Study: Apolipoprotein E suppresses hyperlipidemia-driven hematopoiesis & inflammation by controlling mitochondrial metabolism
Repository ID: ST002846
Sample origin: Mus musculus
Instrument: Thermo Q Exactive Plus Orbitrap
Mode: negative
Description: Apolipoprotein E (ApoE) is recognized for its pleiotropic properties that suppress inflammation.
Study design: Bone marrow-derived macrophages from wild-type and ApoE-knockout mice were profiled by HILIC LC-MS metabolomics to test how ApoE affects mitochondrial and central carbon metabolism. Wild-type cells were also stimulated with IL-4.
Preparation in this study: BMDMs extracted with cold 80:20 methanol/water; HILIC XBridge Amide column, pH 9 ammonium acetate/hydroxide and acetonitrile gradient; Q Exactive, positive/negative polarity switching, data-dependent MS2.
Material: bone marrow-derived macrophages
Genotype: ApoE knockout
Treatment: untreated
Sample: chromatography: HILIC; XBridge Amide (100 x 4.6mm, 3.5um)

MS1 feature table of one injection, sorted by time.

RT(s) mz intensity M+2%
524 334.082 2.5e5 -
524 124.040 2.4e5 -
524 344.048 2.0e5 -
524 124.016 1.8e5 -
524 281.997 1.8e5 -
524 499.051 1.3e5 -
524 190.015 1.3e5 -
524 193.072 8.0e4 -
524 183.103 5.8e4 -
524 368.043 5.6e4 -
525 79.957 8.9e5 -
525 124.151 6.2e5 -
525 224.023 5.1e5 -
525 123.863 4.4e5 -
525 128.186 4.4e5 -
525 123.992 3.8e5 -
525 164.012 2.9e5 -
525 127.884 2.7e5 -
525 537.007 2.0e5 -
525 253.050 1.7e5 -
525 202.109 1.6e5 -
525 127.886 1.3e5 -
525 166.009 1.2e5 -
525 82.030 1.2e5 -
525 128.141 8.5e4 -
525 165.075 7.0e4 -
525 266.019 5.9e4 -
527 201.113 9.6e5 -
527 290.088 9.1e5 -
527 125.004 8.1e5 -
527 338.110 7.5e5 -
527 334.097 6.9e5 -
527 370.074 6.2e5 38
527 129.032 5.9e5 -
527 275.032 5.7e5 -
527 279.060 4.3e5 -
527 328.125 2.3e5 -
527 127.737 2.1e5 -
527 248.060 2.0e5 -
527 169.062 2.0e5 -
527 284.036 2.0e5 -
527 180.034 1.9e5 -
527 366.046 1.3e5 -
527 123.368 1.1e5 -
527 368.982 1.1e5 -
527 360.911 1.1e5 -
527 368.103 1.0e5 -
527 286.025 9.3e4 -
527 352.108 8.7e4 -
527 185.994 7.9e4 -
527 118.030 7.6e4 -
527 253.218 7.5e4 -
527 130.083 6.5e4 -
527 379.976 6.2e4 -
529 210.038 1.0e6 -
529 295.034 8.7e5 -
529 124.045 8.4e5 -
529 201.968 5.2e5 -
529 124.057 4.4e5 -
529 124.294 3.9e5 -
529 449.949 3.9e5 -
529 453.977 3.6e5 -
529 123.723 3.1e5 -
529 123.998 3.0e5 -
529 271.103 2.5e5 -
529 128.335 2.5e5 -
529 128.051 2.4e5 -
529 128.087 2.3e5 -
529 123.995 2.3e5 -
529 124.019 2.1e5 -
529 128.026 1.9e5 -
529 203.965 1.8e5 -
529 128.018 1.7e5 -
529 411.993 1.5e5 -
529 128.022 1.4e5 -
529 308.016 1.4e5 -
529 128.046 1.3e5 -
529 451.945 1.2e5 -
529 106.981 1.0e5 -
529 124.653 9.4e4 -
530 156.983 9.0e5 -
530 384.956 8.4e5 -
530 388.983 6.2e5 -
530 199.937 5.0e5 -
530 168.067 4.3e5 -
530 124.015 3.7e5 -
530 486.960 3.4e5 -
530 303.988 3.0e5 -
530 386.953 1.9e5 -
530 156.967 1.8e5 -
530 209.067 1.5e5 -
530 547.925 1.4e5 -
530 148.062 1.2e5 -
530 390.119 9.1e4 -
530 123.977 8.8e4 -
530 199.171 8.5e4 -
530 124.032 6.3e4 -
530 301.000 6.1e4 -
530 458.888 6.0e4 -
532 323.990 6.7e5 -
532 482.933 5.9e5 -
532 215.015 5.2e5 -
532 421.967 3.5e5 -
532 580.911 2.3e5 -
532 484.929 2.0e5 -
532 401.965 1.9e5 -
532 295.917 1.7e5 -
532 92.026 1.6e5 -
532 519.943 1.5e5 -
532 499.942 1.3e5 -
532 325.988 1.2e5 -
532 678.890 1.2e5 -
532 251.995 1.2e5 -
532 123.906 9.4e4 -
532 466.958 8.4e4 -
532 294.119 7.0e4 -
532 130.059 5.8e4 -
532 170.046 5.4e4 -
534 339.070 3.6e5 -
534 613.896 3.2e5 -
534 393.895 2.4e5 -
534 157.400 2.1e5 -
534 157.005 1.5e5 -
534 143.971 1.2e5 -
534 197.093 1.0e5 -
534 395.892 1.0e5 -
534 491.871 8.5e4 -
534 177.092 7.6e4 -
534 163.076 5.6e4 -
534 119.025 5.5e4 -
535 156.981 3.2e5 -
535 711.874 1.6e5 -
535 232.921 1.5e5 -
535 615.894 1.2e5 -
537 187.002 7.3e5 -
537 328.901 7.0e5 -
537 330.898 3.3e5 -
537 212.033 3.1e5 -
537 299.003 2.8e5 -
537 253.093 2.4e5 -
537 157.911 2.2e5 -
537 156.079 1.9e5 -
537 744.857 1.9e5 -
537 228.064 1.7e5 -
537 311.092 1.6e5 -
537 97.977 1.6e5 -
537 338.929 1.5e5 -
537 158.982 1.3e5 -
537 172.986 1.2e5 -
537 630.904 1.0e5 -
537 396.981 9.5e4 -
537 312.926 9.4e4 -
537 114.921 8.4e4 -
537 127.015 7.8e4 -
537 534.923 7.5e4 -
537 746.854 7.3e4 -
537 279.049 6.7e4 -
537 410.904 3.8e4 -
539 156.996 1.1e6 -
539 207.066 6.1e5 -
539 156.938 5.9e5 -
539 434.949 5.4e5 28
539 157.196 5.1e5 -
539 646.879 4.4e5 68
539 156.785 4.4e5 -
539 157.002 3.7e5 -
539 230.923 3.6e5 -
539 156.585 3.5e5 -
539 426.878 3.1e5 -
539 156.969 2.2e5 -
539 532.925 2.1e5 -
539 428.876 2.0e5 -
539 524.855 1.8e5 -
539 356.941 1.4e5 -
539 526.852 1.3e5 -
539 240.952 1.0e5 -
539 144.974 9.4e4 -
539 139.976 9.1e4 -
539 454.919 9.0e4 -
539 202.996 8.9e4 -
539 305.044 8.1e4 -
539 254.954 7.6e4 -
539 127.040 6.7e4 -
539 159.965 6.6e4 -
539 437.048 5.4e4 -
539 494.958 5.2e4 -
539 332.896 5.1e4 -
539 132.092 5.0e4 -
539 147.067 4.3e4 -
540 157.397 3.0e5 -
540 157.014 2.2e5 -
540 412.958 1.9e5 -
540 157.004 1.9e5 -
540 136.942 1.2e5 -
540 630.989 1.2e5 -
540 156.847 1.1e5 -
540 186.017 9.9e4 -
540 66.018 5.0e4 -
540 436.907 4.1e4 -
542 180.088 1.1e6 -
